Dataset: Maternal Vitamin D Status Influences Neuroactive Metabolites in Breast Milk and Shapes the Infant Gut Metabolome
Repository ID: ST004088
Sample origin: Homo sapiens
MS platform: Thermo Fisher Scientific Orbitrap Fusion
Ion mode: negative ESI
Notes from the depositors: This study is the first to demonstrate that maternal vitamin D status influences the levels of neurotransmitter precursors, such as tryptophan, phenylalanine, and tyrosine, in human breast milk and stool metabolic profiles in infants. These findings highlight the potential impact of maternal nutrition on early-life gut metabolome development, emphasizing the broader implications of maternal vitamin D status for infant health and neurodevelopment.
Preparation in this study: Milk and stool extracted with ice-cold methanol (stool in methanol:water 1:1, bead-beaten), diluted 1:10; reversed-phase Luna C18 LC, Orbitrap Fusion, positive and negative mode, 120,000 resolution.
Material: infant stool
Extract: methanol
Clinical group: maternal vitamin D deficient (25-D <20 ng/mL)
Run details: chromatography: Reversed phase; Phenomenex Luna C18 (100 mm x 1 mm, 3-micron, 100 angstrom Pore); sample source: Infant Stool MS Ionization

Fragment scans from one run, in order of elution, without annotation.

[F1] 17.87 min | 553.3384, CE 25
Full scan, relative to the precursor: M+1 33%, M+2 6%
strong (>30%): 553.338
medium (5-30%): 202.079
weak (<5%): 202.044 202.050 202.101 202.107 202.115 202.888 389.270 461.199 479.211 507.204

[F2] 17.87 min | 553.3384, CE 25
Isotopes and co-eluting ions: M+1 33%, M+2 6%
strong (>30%): 202.079 553.338
medium (5-30%): 202.044 202.101
weak (<5%): 202.107 389.269 509.206

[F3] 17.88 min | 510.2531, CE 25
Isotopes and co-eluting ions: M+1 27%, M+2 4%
strong (>30%): 202.079 510.253
medium (5-30%): 96.960 202.050 202.101
weak (<5%): 202.044 202.107 202.888 430.296

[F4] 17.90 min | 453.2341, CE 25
strong (>30%): 407.280
medium (5-30%): 408.283 453.232
weak (<5%): 96.960 202.079 425.291

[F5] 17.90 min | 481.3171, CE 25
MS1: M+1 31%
strong (>30%): 202.079 481.318
medium (5-30%): 202.101
weak (<5%): 202.044 202.050 202.107 202.886

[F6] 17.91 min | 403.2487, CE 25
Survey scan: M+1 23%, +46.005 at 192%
strong (>30%): 202.079
medium (5-30%): 202.044 202.101 202.108 403.250

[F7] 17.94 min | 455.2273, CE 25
strong (>30%): 202.079 408.283
medium (5-30%): 96.960 407.280 409.286 426.294 455.233
weak (<5%): 202.044 202.050 202.101

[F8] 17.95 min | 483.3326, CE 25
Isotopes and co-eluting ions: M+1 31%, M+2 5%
strong (>30%): 202.079 483.333
medium (5-30%): 202.044 202.050 202.101
weak (<5%): 202.108 202.886

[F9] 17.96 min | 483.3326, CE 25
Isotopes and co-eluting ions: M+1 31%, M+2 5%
strong (>30%): 202.079 483.333
medium (5-30%): 202.101 202.107
weak (<5%): 202.044 202.120 202.887

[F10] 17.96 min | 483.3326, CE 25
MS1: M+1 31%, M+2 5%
strong (>30%): 202.079
medium (5-30%): 202.044 202.101
weak (<5%): 202.107 202.888

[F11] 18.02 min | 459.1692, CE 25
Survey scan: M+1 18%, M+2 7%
strong (>30%): 202.079
medium (5-30%): 202.050 202.101
weak (<5%): 202.115 202.887 459.170

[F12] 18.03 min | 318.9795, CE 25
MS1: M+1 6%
strong (>30%): 118.992 168.989 202.079 318.980
medium (5-30%): 202.101
weak (<5%): 202.107 202.115

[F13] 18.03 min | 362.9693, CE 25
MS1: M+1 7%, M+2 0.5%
strong (>30%): 168.989 202.079 318.980
medium (5-30%): 118.992 202.101 202.107
weak (<5%): 202.045 202.050 202.114 202.888

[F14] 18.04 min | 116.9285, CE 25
strong (>30%): 99.925 116.928
medium (5-30%): 73.029
weak (<5%): 71.050 99.008 105.884

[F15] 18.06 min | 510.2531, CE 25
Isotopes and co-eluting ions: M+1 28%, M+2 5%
strong (>30%): 202.079 510.253
medium (5-30%): 96.960 202.101 202.108
weak (<5%): 202.043 409.205 430.294 465.322

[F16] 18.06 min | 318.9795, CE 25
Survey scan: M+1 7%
strong (>30%): 118.992 168.989 202.079 318.980
medium (5-30%): 202.101 202.107
weak (<5%): 169.993 202.050 202.119 202.888

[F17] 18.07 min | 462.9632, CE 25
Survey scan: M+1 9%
strong (>30%): 202.079
medium (5-30%): 202.044 202.050 202.101
weak (<5%): 202.107

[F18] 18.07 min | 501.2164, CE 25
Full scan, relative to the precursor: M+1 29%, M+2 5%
strong (>30%): 202.079 501.216
medium (5-30%): 202.044 202.101
weak (<5%): 202.107 202.888

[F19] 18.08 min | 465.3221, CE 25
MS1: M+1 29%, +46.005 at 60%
strong (>30%): 202.079
medium (5-30%): 96.960 202.050 202.101 465.323
weak (<5%): 73.029 201.071 202.044 202.107

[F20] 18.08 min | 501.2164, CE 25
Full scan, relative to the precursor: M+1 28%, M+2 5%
strong (>30%): 202.079
medium (5-30%): 202.101
weak (<5%): 202.107 202.888

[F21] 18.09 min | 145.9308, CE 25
strong (>30%): 56.976 83.050 100.933 101.061

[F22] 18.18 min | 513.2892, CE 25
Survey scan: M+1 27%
strong (>30%): 202.079
medium (5-30%): 202.050 202.101 513.290
weak (<5%): 202.038 202.107

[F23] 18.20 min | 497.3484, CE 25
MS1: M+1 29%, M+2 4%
strong (>30%): 202.079
medium (5-30%): 89.024 202.050 202.101 497.350
weak (<5%): 202.107 202.114 202.888

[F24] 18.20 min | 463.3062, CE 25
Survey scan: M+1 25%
strong (>30%): 202.079 463.307
medium (5-30%): 202.101 202.107 202.888 445.296
weak (<5%): 202.039 202.114

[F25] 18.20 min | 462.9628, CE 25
strong (>30%): 202.079
medium (5-30%): 202.050 202.101 445.296
weak (<5%): 168.989 202.108 202.113 202.888

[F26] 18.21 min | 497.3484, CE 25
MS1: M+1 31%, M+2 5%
strong (>30%): 202.079
medium (5-30%): 202.044 202.101 202.108
weak (<5%): 89.024 201.071 497.349

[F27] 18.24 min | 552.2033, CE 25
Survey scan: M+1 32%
strong (>30%): 202.079 552.203
medium (5-30%): 202.101 461.199 462.207 507.205
weak (<5%): 202.038 202.107 202.887 460.194 463.212 476.187 506.200

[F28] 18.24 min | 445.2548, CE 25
strong (>30%): 202.079
medium (5-30%): 202.101
weak (<5%): 202.108 445.255

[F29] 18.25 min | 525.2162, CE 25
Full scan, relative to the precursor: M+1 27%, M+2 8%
strong (>30%): 116.928 202.079
medium (5-30%): 117.019 202.043 202.050 202.101
weak (<5%): 117.928 202.032 202.107

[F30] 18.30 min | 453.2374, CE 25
strong (>30%): 407.281
medium (5-30%): 408.284 453.232

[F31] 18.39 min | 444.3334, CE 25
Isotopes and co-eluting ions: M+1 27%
strong (>30%): 202.079
medium (5-30%): 202.101 202.108 255.233
weak (<5%): 202.050 202.120 256.236 407.281

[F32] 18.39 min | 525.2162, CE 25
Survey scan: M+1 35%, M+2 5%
strong (>30%): 202.079
medium (5-30%): 116.928 202.044 202.101
weak (<5%): 117.019 152.996 202.107 202.887

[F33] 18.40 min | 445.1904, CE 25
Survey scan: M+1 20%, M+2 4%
strong (>30%): 202.079 445.190
medium (5-30%): 202.096 202.101 202.107 255.233
weak (<5%): 201.071 256.237

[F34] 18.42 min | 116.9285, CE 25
strong (>30%): 99.925 116.928
medium (5-30%): 73.029
weak (<5%): 59.014 99.008

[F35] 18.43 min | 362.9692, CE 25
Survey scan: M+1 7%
strong (>30%): 168.989 202.079 318.980
medium (5-30%): 118.992 202.050 202.101
weak (<5%): 202.038 202.108 202.889 319.983

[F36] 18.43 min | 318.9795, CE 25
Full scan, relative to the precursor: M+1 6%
strong (>30%): 118.992 168.989 202.079 318.980
medium (5-30%): 202.101
weak (<5%): 202.108

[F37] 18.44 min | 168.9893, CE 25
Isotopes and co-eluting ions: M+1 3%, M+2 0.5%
strong (>30%): 168.989
weak (<5%): 51.653 52.673 55.935 60.480 64.410 68.816 72.233 76.103 77.838 81.765 92.522 98.302

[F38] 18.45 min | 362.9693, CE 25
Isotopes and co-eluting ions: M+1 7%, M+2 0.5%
strong (>30%): 168.989 202.079
medium (5-30%): 118.992 202.101 202.107 318.980
weak (<5%): 202.886 319.983

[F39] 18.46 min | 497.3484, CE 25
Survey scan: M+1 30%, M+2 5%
strong (>30%): 202.079 497.350
medium (5-30%): 202.101 202.108
weak (<5%): 201.071 202.889

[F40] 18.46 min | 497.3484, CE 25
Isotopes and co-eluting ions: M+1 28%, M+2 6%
strong (>30%): 202.079
medium (5-30%): 202.044 202.050 202.101 497.350
weak (<5%): 202.107 453.232

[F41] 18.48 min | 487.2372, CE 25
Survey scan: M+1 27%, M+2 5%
strong (>30%): 202.079
medium (5-30%): 202.043 202.101 202.107

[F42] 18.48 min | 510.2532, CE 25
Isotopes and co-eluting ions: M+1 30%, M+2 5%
strong (>30%): 202.079
medium (5-30%): 202.050 202.101 510.255
weak (<5%): 96.960 202.039 202.043 202.108 202.114 202.887

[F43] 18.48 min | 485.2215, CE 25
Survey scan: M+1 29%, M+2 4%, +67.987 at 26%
strong (>30%): 202.079
medium (5-30%): 202.050 202.101 485.223
weak (<5%): 202.038 202.108 202.890

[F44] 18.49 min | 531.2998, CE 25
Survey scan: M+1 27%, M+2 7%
strong (>30%): 202.079
medium (5-30%): 202.051 202.101 531.300
weak (<5%): 201.071 202.038 202.108 202.887

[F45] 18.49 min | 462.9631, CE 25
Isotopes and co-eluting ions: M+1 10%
strong (>30%): 202.079
medium (5-30%): 202.050 202.101
weak (<5%): 202.115 202.887 418.974

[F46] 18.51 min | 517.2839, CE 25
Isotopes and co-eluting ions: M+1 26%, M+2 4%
strong (>30%): 202.079
medium (5-30%): 202.050 202.101 517.286
weak (<5%): 202.036 202.045 202.115 202.887

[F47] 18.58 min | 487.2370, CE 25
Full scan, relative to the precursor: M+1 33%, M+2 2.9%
strong (>30%): 202.079 487.237
medium (5-30%): 202.101
weak (<5%): 201.071 202.114 202.888

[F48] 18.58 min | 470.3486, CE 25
strong (>30%): 96.960 202.079
medium (5-30%): 202.050 202.101 281.249
weak (<5%): 202.107

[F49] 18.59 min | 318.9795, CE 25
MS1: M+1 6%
strong (>30%): 118.992 168.989 202.079 318.980
medium (5-30%): 202.101
weak (<5%): 202.045 202.050 202.107

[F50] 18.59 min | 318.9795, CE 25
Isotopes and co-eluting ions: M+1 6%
strong (>30%): 118.992 168.989 202.079 318.980
medium (5-30%): 169.993 202.101
weak (<5%): 202.107 202.114

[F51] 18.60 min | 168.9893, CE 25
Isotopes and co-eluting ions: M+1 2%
strong (>30%): 168.989
weak (<5%): 78.964 120.898 166.807

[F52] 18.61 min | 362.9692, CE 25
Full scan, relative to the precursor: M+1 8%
strong (>30%): 168.989 202.079 318.980
medium (5-30%): 118.992 202.101 202.108

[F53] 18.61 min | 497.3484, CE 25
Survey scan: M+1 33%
strong (>30%): 202.079
medium (5-30%): 202.101
weak (<5%): 202.032 202.107

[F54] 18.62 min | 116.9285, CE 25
strong (>30%): 99.925 116.928
medium (5-30%): 73.029
weak (<5%): 99.008

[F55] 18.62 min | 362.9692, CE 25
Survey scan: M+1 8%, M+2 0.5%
strong (>30%): 168.989 202.079
medium (5-30%): 118.992 202.096 202.101 202.107 318.980
weak (<5%): 202.115 202.886 319.982

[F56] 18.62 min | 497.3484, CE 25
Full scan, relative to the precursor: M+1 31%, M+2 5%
strong (>30%): 202.079
medium (5-30%): 202.050 202.101 497.350
weak (<5%): 202.044 202.114 453.233

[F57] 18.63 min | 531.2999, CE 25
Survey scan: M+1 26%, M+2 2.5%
strong (>30%): 202.079 531.300
medium (5-30%): 202.050 202.101
weak (<5%): 202.107 202.114

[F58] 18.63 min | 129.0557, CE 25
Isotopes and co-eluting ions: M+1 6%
strong (>30%): 129.055
medium (5-30%): 55.003 80.774 81.516 95.416 119.763 122.990

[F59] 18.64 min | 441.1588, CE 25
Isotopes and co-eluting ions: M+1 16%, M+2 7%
strong (>30%): 202.079
medium (5-30%): 202.050 202.101
weak (<5%): 202.108 202.114 202.889

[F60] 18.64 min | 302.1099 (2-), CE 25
strong (>30%): 202.079
medium (5-30%): 202.050 202.101 302.110
weak (<5%): 202.045 202.107 202.114

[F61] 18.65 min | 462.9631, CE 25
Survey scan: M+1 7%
strong (>30%): 202.079
medium (5-30%): 202.050 202.101
weak (<5%): 202.107 202.114

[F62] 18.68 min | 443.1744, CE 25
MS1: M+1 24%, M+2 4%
strong (>30%): 202.079 443.174
medium (5-30%): 202.101
weak (<5%): 80.965 96.960 201.071 202.032 202.044 202.108 202.886

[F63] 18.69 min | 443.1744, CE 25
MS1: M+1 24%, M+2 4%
strong (>30%): 202.079 443.175
medium (5-30%): 202.044 202.050 202.101
weak (<5%): 96.960 201.071 202.108

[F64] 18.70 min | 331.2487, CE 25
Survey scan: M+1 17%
strong (>30%): 202.079
medium (5-30%): 202.101 331.249
weak (<5%): 202.107 202.114 202.887

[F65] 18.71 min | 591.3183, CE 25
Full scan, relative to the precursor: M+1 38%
strong (>30%): 202.079
medium (5-30%): 124.077 202.044 202.101 257.166 591.320
weak (<5%): 120.082 202.107 258.169 289.156 290.159 422.246 466.236 467.240

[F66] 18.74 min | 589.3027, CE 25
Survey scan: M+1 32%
strong (>30%): 202.079
medium (5-30%): 202.050 202.101 255.151 257.166 287.140
weak (<5%): 120.082 122.061 124.077 202.108 202.114 202.888 253.171 289.156

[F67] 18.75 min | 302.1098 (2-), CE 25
strong (>30%): 202.079
medium (5-30%): 202.050 202.101 302.110
weak (<5%): 173.545 173.554 201.275 202.045 202.114 202.888 411.186

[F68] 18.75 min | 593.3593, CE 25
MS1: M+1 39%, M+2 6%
strong (>30%): 202.079
medium (5-30%): 202.050 202.101 593.362
weak (<5%): 202.114 202.890 203.082

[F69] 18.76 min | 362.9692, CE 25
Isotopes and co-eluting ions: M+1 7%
strong (>30%): 168.989 202.079 318.980
medium (5-30%): 118.992 202.050 202.101
weak (<5%): 202.114 202.890 319.983

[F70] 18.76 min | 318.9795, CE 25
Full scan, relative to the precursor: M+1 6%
strong (>30%): 118.992 168.989 202.079 318.980
medium (5-30%): 169.993 202.101
weak (<5%): 202.107 202.114 202.887

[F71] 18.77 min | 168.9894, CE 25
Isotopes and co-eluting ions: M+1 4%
strong (>30%): 168.989
weak (<5%): 72.029 75.040 87.989

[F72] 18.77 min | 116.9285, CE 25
strong (>30%): 99.925 116.928
medium (5-30%): 73.029
weak (<5%): 71.050 92.004 99.008

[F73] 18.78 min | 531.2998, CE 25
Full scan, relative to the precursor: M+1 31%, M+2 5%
strong (>30%): 202.079
medium (5-30%): 202.101
weak (<5%): 202.032 202.107 202.887

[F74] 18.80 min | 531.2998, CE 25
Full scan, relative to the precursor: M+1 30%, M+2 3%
strong (>30%): 202.079
medium (5-30%): 202.101
weak (<5%): 202.107 202.114

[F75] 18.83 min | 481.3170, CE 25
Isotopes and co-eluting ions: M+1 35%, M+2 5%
strong (>30%): 202.079
medium (5-30%): 202.050 202.101 481.319
weak (<5%): 202.114

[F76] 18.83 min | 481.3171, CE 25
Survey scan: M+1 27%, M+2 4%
strong (>30%): 202.079
medium (5-30%): 202.050 202.101
weak (<5%): 202.044 202.107 202.120 481.318

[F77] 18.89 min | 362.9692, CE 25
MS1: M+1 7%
strong (>30%): 168.989 202.079 318.980
medium (5-30%): 118.992 202.101 202.107
weak (<5%): 169.993 202.039 202.114 319.983

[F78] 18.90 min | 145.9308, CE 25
strong (>30%): 70.023 80.995 83.050 94.055 100.934 101.060
medium (5-30%): 82.106

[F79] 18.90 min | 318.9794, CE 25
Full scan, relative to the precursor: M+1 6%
strong (>30%): 118.992 168.989 202.079 318.980
medium (5-30%): 202.101
weak (<5%): 202.108

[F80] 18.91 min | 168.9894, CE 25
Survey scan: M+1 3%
strong (>30%): 168.989
weak (<5%): 51.745 54.456 56.319 56.619 92.524 115.436 128.908

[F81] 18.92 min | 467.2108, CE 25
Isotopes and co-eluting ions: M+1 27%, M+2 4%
strong (>30%): 96.960 202.079
medium (5-30%): 202.101 467.212
weak (<5%): 202.114 202.889

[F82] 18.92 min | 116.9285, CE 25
strong (>30%): 99.925 116.928
medium (5-30%): 73.029
weak (<5%): 70.991 71.050 99.008

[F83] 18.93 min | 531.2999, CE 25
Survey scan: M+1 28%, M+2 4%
strong (>30%): 202.079
medium (5-30%): 202.050 202.101
weak (<5%): 202.114 202.886

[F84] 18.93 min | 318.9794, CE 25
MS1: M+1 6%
strong (>30%): 118.992 168.989 202.079 318.980
medium (5-30%): 202.101 202.108
weak (<5%): 169.993 202.887

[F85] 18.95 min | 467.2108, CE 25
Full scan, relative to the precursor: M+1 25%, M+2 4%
strong (>30%): 96.960 202.079
medium (5-30%): 202.050 202.101 467.211
weak (<5%): 98.956 202.107 202.113 202.889

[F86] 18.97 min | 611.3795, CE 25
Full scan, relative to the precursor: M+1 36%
strong (>30%): 202.079 611.379
medium (5-30%): 202.101
weak (<5%): 202.032 202.039 202.043 202.108 202.113

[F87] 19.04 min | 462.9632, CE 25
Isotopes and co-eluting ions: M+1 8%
strong (>30%): 202.079
medium (5-30%): 202.101 202.108
weak (<5%): 202.039 202.043 202.888 418.974

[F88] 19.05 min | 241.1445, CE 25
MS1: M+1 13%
strong (>30%): 202.079
medium (5-30%): 197.155 202.050 202.101 241.145
weak (<5%): 150.937 202.114 202.889

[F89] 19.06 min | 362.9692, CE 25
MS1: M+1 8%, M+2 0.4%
strong (>30%): 168.989 202.079 318.980
medium (5-30%): 118.992 202.101 202.107
weak (<5%): 202.114 202.887 319.983

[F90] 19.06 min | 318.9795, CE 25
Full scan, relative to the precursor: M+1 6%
strong (>30%): 118.992 168.989 202.079 318.980
medium (5-30%): 202.101
weak (<5%): 202.114 202.887

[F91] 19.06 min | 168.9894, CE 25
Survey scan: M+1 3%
strong (>30%): 168.989
weak (<5%): 61.040 104.981 150.938
